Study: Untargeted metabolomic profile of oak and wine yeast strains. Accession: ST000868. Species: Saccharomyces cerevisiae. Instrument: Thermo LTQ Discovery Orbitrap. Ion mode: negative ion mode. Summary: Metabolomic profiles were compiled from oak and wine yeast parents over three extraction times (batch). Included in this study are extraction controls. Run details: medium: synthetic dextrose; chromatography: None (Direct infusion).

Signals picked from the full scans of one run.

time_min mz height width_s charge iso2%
0.15 72.864 7.0e4 3 - -
0.15 325.184 5.6e4 12 - -
0.16 96.960 1.0e7 6 - -
0.16 98.956 4.8e5 9 - -
0.16 164.028 1.1e5 6 - -
0.16 164.038 1.0e5 5 - -
0.16 370.804 8.3e4 8 - -
0.16 72.911 7.3e4 4 - -
0.16 72.904 6.9e4 6 - -
0.16 72.907 6.6e4 4 - -
0.16 164.069 5.4e4 4 - -
0.16 196.932 3.6e4 7 - -
0.17 232.883 2.2e6 9 - -
0.17 255.233 6.8e5 11 1 -
0.17 368.807 4.5e5 7 - -
0.17 89.025 4.3e5 15 - -
0.17 655.831 4.0e5 7 - -
0.17 253.217 1.2e5 9 - -
0.17 228.205 1.2e5 9 - -
0.17 171.139 1.1e5 7 - -
0.17 234.883 1.1e5 9 - -
0.17 98.965 8.3e4 9 - -
0.17 215.033 5.5e4 8 - -
0.17 118.051 3.6e4 5 - -
0.17 265.148 3.6e4 5 - -
0.18 656.436 2.0e5 4 - -
0.18 59.014 1.7e5 7 - -
0.18 504.729 1.2e5 6 - -
0.18 656.628 7.3e4 5 - -
0.18 195.675 5.8e4 5 - -
0.18 164.124 5.0e4 4 - -
0.18 72.928 4.7e4 4 - -
0.18 88.041 4.5e4 7 - -
0.18 143.035 1.1e5 15 - -
0.18 164.091 4.8e4 3 - -
0.18 72.922 4.7e4 5 - -
0.18 164.080 4.5e4 2 - -
0.18 506.727 4.3e4 7 - -
0.18 699.731 4.2e4 6 - -
0.18 452.900 3.8e4 7 - -
0.19 194.937 6.2e5 6 - -
0.19 314.979 2.2e5 11 - -
0.19 326.607 1.9e5 6 - -
0.19 656.293 1.6e5 3 - -
0.19 234.878 1.3e5 10 - -
0.19 164.065 7.9e4 3 - -
0.19 326.574 5.0e4 4 - -
0.19 72.917 3.6e4 4 - -
0.19 116.072 3.1e4 8 - -
0.19 496.046 2.8e4 4 - -
0.20 164.020 9.5e4 3 - -
0.20 164.061 7.3e4 3 - -
0.20 164.016 6.7e4 7 - -
0.20 326.627 6.0e4 3 - -
0.20 72.914 5.2e4 3 - -
0.20 404.044 5.0e4 5 - -
0.21 656.015 3.7e5 3 - -
0.21 656.066 3.6e5 5 - -
0.21 450.902 1.6e5 7 - -
0.21 656.367 1.0e5 4 - -
0.21 656.531 7.6e4 3 - -
0.21 87.009 7.2e4 20 - -
0.21 164.044 6.5e4 3 - -
0.21 72.912 5.5e4 2 - -
0.21 130.088 5.5e4 6 - -
0.21 72.903 5.1e4 6 - -
0.21 310.012 4.6e4 6 - -
0.21 72.926 3.7e4 4 - -
0.21 178.963 3.3e4 3 - -
0.21 83.014 3.2e4 5 - -
0.22 655.921 4.5e5 3 - -
0.22 406.763 6.6e4 4 - -
0.22 72.906 5.4e4 6 - -
0.22 277.023 6.5e5 6 - -
0.22 232.893 3.5e5 7 - -
0.22 656.155 3.5e5 1 - -
0.22 71.014 2.4e5 15 - -
0.22 59.014 2.0e5 5 - -
0.22 495.042 1.8e5 12 - -
0.22 119.035 1.6e5 15 - -
0.22 206.937 1.4e5 8 - -
0.22 270.839 1.3e5 9 - -
0.22 174.089 1.2e5 15 - -
0.22 224.948 1.1e5 10 - -
0.22 156.991 1.1e5 10 - -
0.22 132.030 1.0e5 4 - -
0.22 254.958 1.0e5 8 - -
0.22 168.991 8.8e4 9 - -
0.22 272.056 8.4e4 5 - -
0.22 299.005 3.8e4 4 - -
0.22 326.109 3.6e4 3 - -
0.22 488.858 3.6e4 2 - -
0.22 364.065 3.0e4 4 - -
0.22 196.372 2.9e4 6 - -
0.22 782.678 2.8e4 5 - -
0.23 146.046 4.4e5 12 - -
0.23 134.916 2.1e5 10 - -
0.23 131.083 1.1e5 18 - -
0.23 163.963 8.0e4 4 - -
0.23 354.152 4.7e4 4 - -
0.23 319.925 3.7e4 6 - -
0.23 280.995 3.0e4 6 - -
0.23 115.040 2.8e4 2 - -
0.24 277.033 4.4e5 7 - -
0.24 655.541 4.1e5 4 - -
0.24 128.036 2.4e5 18 - -
0.24 326.600 2.1e5 6 - -
0.24 655.491 1.7e5 4 - -
0.24 163.890 1.1e5 3 - -
0.24 163.870 9.2e4 2 - -
0.24 72.839 7.4e4 4 - -
0.24 163.898 7.3e4 2 - -
0.24 72.842 5.5e4 4 - -
0.24 72.841 4.9e4 4 - -
0.24 163.922 4.9e4 2 - -
0.24 72.836 4.3e4 3 - -
0.24 360.123 4.3e4 4 - -
0.24 72.819 4.0e4 2 - -
0.24 254.865 3.1e4 4 - -
0.25 179.056 5.5e5 16 - -
0.25 655.685 3.9e5 3 - -
0.25 655.884 3.8e5 4 - -
0.25 145.062 3.0e5 15 - -
0.25 655.566 2.3e5 4 - -
0.25 655.655 2.2e5 3 - -
0.25 184.002 8.3e4 8 - -
0.25 163.933 7.9e4 4 - -
0.25 72.861 5.6e4 15 - -
0.25 244.893 5.3e4 7 - -
0.25 280.985 4.7e4 8 - -
0.25 337.054 4.5e4 6 - -
0.25 434.929 4.3e4 6 - -
0.26 655.589 4.4e5 4 - -
0.26 655.727 3.8e5 4 - -
0.26 85.030 1.2e5 19 - -
0.26 325.125 1.1e5 6 - -
0.26 163.930 8.8e4 4 - -
0.26 397.075 6.9e4 8 - -
0.26 72.823 3.0e4 2 - -
0.26 655.761 2.5e5 6 - -
0.26 163.908 6.2e4 2 - -
0.26 72.821 4.2e4 2 - -
0.26 170.970 3.0e4 6 - -
0.27 655.436 3.1e5 3 - -
0.27 655.286 2.0e5 4 - -
0.27 163.901 9.4e4 8 - -
0.27 163.893 8.0e4 3 - -
0.27 326.633 6.4e4 4 - -
0.27 532.997 5.3e4 7 - -
0.27 183.018 3.2e4 8 - -
0.28 163.976 7.5e4 6 - -
0.28 232.902 4.9e4 9 - -
0.29 359.119 2.5e5 8 - -
0.29 656.209 2.2e5 3 - -
0.29 164.013 6.9e4 4 - -
0.29 366.109 4.9e4 12 - -
0.29 254.968 4.6e4 9 - -
0.29 72.922 4.4e4 2 - -
0.29 656.732 4.2e4 3 - -
0.29 293.179 3.9e4 8 - -
0.29 81.651 3.4e4 16 - -
0.29 118.942 2.5e4 4 - -
0.30 656.117 5.2e5 2 - -
0.30 367.105 1.8e5 10 - -
0.30 164.009 1.1e5 4 - -
0.30 656.616 9.9e4 4 - -
0.30 72.897 8.6e4 5 - -
0.30 194.947 8.1e4 13 - -
0.30 164.030 7.6e4 4 - -
0.30 72.900 5.8e4 5 - -
0.30 72.912 5.4e4 3 - -
0.30 656.167 2.8e5 2 - -
0.30 655.810 2.7e5 3 2 -
0.30 217.012 1.2e5 10 - -
0.30 314.988 9.6e4 5 - -
0.30 352.935 9.4e4 7 - -
0.30 158.970 8.5e4 14 - -
0.30 163.973 8.4e4 6 - -
0.30 164.055 6.7e4 2 - -
0.30 450.912 5.5e4 3 - -
0.30 485.923 4.6e4 2 - -
0.30 173.105 4.4e4 5 - -
0.30 270.849 4.1e4 6 - -
0.30 656.686 3.5e4 3 - -
0.31 326.587 1.9e5 2 - -
0.31 656.408 1.2e5 1 - -
0.31 164.004 9.6e4 4 - -
0.31 163.994 7.7e4 20 - -
0.31 164.024 7.2e4 5 - -
0.32 655.735 3.6e5 4 - -
0.32 163.939 8.3e4 8 - -
0.32 163.922 7.6e4 9 - -
0.32 326.542 3.5e4 4 - -
0.33 326.603 2.1e5 3 - -
0.33 72.876 7.1e4 9 - -
0.33 72.864 6.8e4 7 - -
0.33 785.677 5.4e4 14 - -
0.33 93.035 3.2e4 3 - -
0.34 655.525 4.0e5 3 3 -
0.34 655.418 2.9e5 3 - -
0.34 655.479 1.8e5 3 - -
0.34 655.370 1.8e5 2 - -
0.34 163.905 1.1e5 3 - -
0.34 72.835 7.7e4 2 - -
0.34 72.848 7.1e4 3 - -
0.34 163.893 6.8e4 2 - -
0.34 195.670 6.3e4 9 - -
0.34 163.884 5.5e4 2 - -
0.34 326.570 5.1e4 5 - -
0.34 72.845 4.7e4 7 - -
0.34 72.827 4.6e4 2 - -
0.34 234.872 3.2e4 4 - -
0.35 655.592 3.8e5 3 - -
0.35 655.692 3.5e5 5 - -
0.35 655.619 2.9e5 5 - -
0.35 163.897 8.6e4 3 - -
0.35 163.911 7.4e4 4 - -
0.35 154.916 4.9e4 12 - -
0.35 72.846 4.1e4 3 - -
0.35 72.826 3.8e4 2 - -
0.35 72.829 3.0e4 2 - -
0.35 307.084 2.4e4 4 - -
0.35 236.861 2.6e5 10 - -
0.35 163.915 6.9e4 2 - -
0.35 163.952 6.8e4 5 - -
0.35 72.877 5.8e4 5 - -
0.35 196.962 5.6e4 11 - -
0.35 272.838 5.1e4 8 - -
0.35 163.855 4.4e4 2 - -
0.35 232.929 4.2e4 9 - -
0.35 87.298 3.3e4 23 - -
0.35 83.014 3.1e4 5 - -
0.36 115.017 1.2e5 13 - -
0.36 326.627 1.1e5 3 - -
0.36 336.817 7.7e4 8 - -
0.36 272.828 7.3e4 5 - -
0.36 679.535 5.1e4 2 - -
0.36 785.667 4.3e4 3 - -
0.37 656.352 3.0e5 3 - -
0.37 157.064 1.9e5 15 - -
0.37 72.906 5.4e4 12 - -
0.37 72.925 4.5e4 8 - -
0.37 256.863 2.9e4 2 - -
0.37 196.370 2.4e4 4 - -
0.38 72.906 6.7e4 9 - -
0.38 72.901 6.6e4 21 - -
0.38 72.901 6.3e4 6 - -
0.38 72.898 6.2e4 17 - -
0.38 485.922 5.0e4 4 - -
0.39 656.279 4.6e5 3 - -
0.39 656.185 3.0e5 3 - -
0.39 72.912 9.4e4 3 - -
0.39 164.061 9.0e4 4 - -
0.39 164.088 8.1e4 2 - -
0.39 195.665 5.2e4 6 - -
0.39 72.930 3.7e4 5 - -
0.39 104.044 2.9e4 12 - -
0.39 656.394 4.5e5 4 - -
0.39 656.334 2.7e5 3 - -
0.39 198.905 1.3e5 10 - -
0.39 220.887 1.1e5 12 - -
0.39 160.949 8.9e4 11 - -
0.39 72.934 8.3e4 8 - -
0.39 164.106 7.7e4 2 - -
0.39 190.883 5.5e4 12 - -
0.39 238.859 5.3e4 13 - -
0.39 164.092 5.1e4 4 - -
0.39 182.932 4.1e4 10 - -
0.39 292.827 3.6e4 6 - -
0.39 72.920 2.9e4 4 - -
0.39 72.939 2.8e4 3 - -
0.40 326.606 2.1e5 6 - -
0.40 164.021 1.2e5 2 - -
0.40 164.054 9.6e4 3 - -
0.40 164.027 7.6e4 6 - -
0.41 655.982 2.5e5 2 - -
0.41 72.907 5.2e4 10 - -
0.42 655.855 3.5e5 8 - -
0.42 656.072 2.7e5 5 - -
0.42 656.124 2.6e5 3 - -
0.42 326.593 1.3e5 6 - -
0.42 99.009 5.3e4 26 - -
0.43 656.307 2.3e5 3 - -
0.43 163.978 7.3e4 6 - -
0.43 164.030 6.7e4 10 - -
0.43 125.025 5.6e4 31 - -
0.43 293.179 4.4e4 8 - -
0.43 655.752 3.0e5 3 - -
0.43 159.007 1.6e5 13 - -
0.43 163.927 1.1e5 3 - -
0.43 72.857 6.4e4 8 - -
0.43 116.960 6.4e4 14 - -
0.43 163.973 6.3e4 5 - -
0.43 72.845 5.0e4 6 - -
0.43 99.043 3.0e4 2 - -
0.44 655.716 2.9e5 4 - -
0.44 655.624 2.6e5 3 - -
0.44 326.629 9.9e4 5 - -
0.44 72.856 5.7e4 5 - -
0.44 72.841 4.9e4 4 - -
0.44 163.905 3.9e4 5 - -
0.44 72.834 2.7e4 2 - -
0.45 163.917 9.4e4 2 - -
0.45 163.945 9.2e4 6 - -
0.45 655.483 8.6e4 3 - -
0.45 72.860 8.5e4 2 - -
0.45 655.378 8.4e4 3 - -
0.45 163.940 7.4e4 6 - -
0.45 163.930 5.9e4 4 - -
0.45 163.890 5.7e4 5 - -
0.45 485.913 4.1e4 3 - -
0.45 72.843 2.4e4 4 - -
0.46 655.975 4.8e5 4 - -
0.46 163.989 1.3e5 5 - -
0.46 164.008 1.0e5 6 - -
0.46 164.003 7.1e4 5 - -
0.46 72.888 6.6e4 4 - -
0.46 72.880 6.5e4 6 - -
0.46 164.014 6.5e4 6 - -
0.46 72.896 5.5e4 17 - -
0.46 180.989 3.5e4 18 - -
0.47 655.942 3.6e5 6 - -
0.47 216.125 2.8e4 2 - -
0.47 655.889 3.5e5 3 - -
0.47 163.983 8.9e4 9 - -
0.47 163.966 7.8e4 6 - -
0.47 656.642 5.8e4 4 - -
0.48 655.671 2.5e5 4 - -
0.48 655.532 1.6e5 5 - -
0.48 163.969 7.1e4 4 - -
0.48 163.913 4.6e4 3 - -
0.49 656.160 3.4e5 3 - -
0.49 164.017 8.1e4 7 - -
0.49 655.468 5.2e4 4 - -
0.49 72.879 4.5e4 4 - -
0.50 655.911 3.0e5 8 - -
0.50 326.602 2.0e5 5 - -
0.50 72.905 4.6e4 4 - -
0.51 164.042 9.8e4 10 - -
0.51 164.059 8.9e4 19 - -
0.51 164.047 8.4e4 5 - -
0.51 72.913 5.4e4 11 - -
0.51 72.937 4.3e4 5 - -
0.51 164.145 2.7e4 3 - -
0.51 196.371 2.7e4 7 - -
0.51 656.440 1.7e5 4 - -
0.51 656.591 1.3e5 4 - -
0.51 72.915 7.4e4 9 - -
0.51 72.921 7.2e4 3 - -
0.51 72.931 6.7e4 2 - -
0.51 72.916 5.7e4 10 - -
0.51 164.119 5.1e4 5 - -
0.51 72.925 4.7e4 12 - -
0.51 72.949 3.4e4 3 - -
0.51 131.035 3.0e4 9 - -
0.52 656.253 4.1e5 4 - -
0.52 656.379 3.8e5 2 - -
0.52 656.465 2.5e5 4 - -
0.52 656.494 1.9e5 2 - -
0.52 656.736 1.5e5 2 - -
0.52 164.075 1.2e5 3 - -
0.52 164.081 9.3e4 6 - -
0.52 656.627 9.2e4 4 - -
0.52 164.108 8.5e4 5 - -
0.52 164.055 7.0e4 9 - -
0.52 164.096 5.5e4 5 - -
0.52 164.124 5.5e4 5 - -
0.52 72.942 4.6e4 5 - -
0.52 72.919 4.3e4 5 - -
0.52 485.909 4.0e4 2 - -
0.52 72.945 3.5e4 2 - -
0.53 656.067 3.8e5 5 - -
0.53 656.025 2.8e5 5 - -
0.53 164.000 1.0e5 3 - -
0.53 164.051 7.4e4 5 - -
0.53 72.927 5.2e4 10 - -
0.54 326.599 1.7e5 3 - -
0.54 72.891 7.8e4 2 - -
0.54 72.923 5.7e4 4 - -
0.55 326.588 8.4e4 3 - -
0.55 164.063 8.2e4 6 - -
0.55 72.925 7.9e4 7 - -
0.55 164.070 7.8e4 10 - -
0.55 164.034 7.6e4 23 - -
0.55 73.030 4.3e4 18 - -
0.55 655.750 4.0e5 4 - -
0.55 163.895 6.1e4 4 - -
0.55 83.014 3.4e4 7 - -
0.56 655.876 4.4e5 3 3 -
0.56 655.932 3.3e5 4 - -
0.56 326.612 2.2e5 2 - -
0.56 87.298 2.4e4 4 - -
0.57 655.621 3.2e5 4 - -
0.57 163.910 7.8e4 7 - -
0.57 163.931 7.6e4 3 - -
0.57 163.899 6.8e4 4 - -
0.57 72.851 6.0e4 6 - -
0.57 72.842 4.0e4 2 - -
0.57 163.878 3.9e4 4 - -
0.57 654.936 3.6e4 3 - -
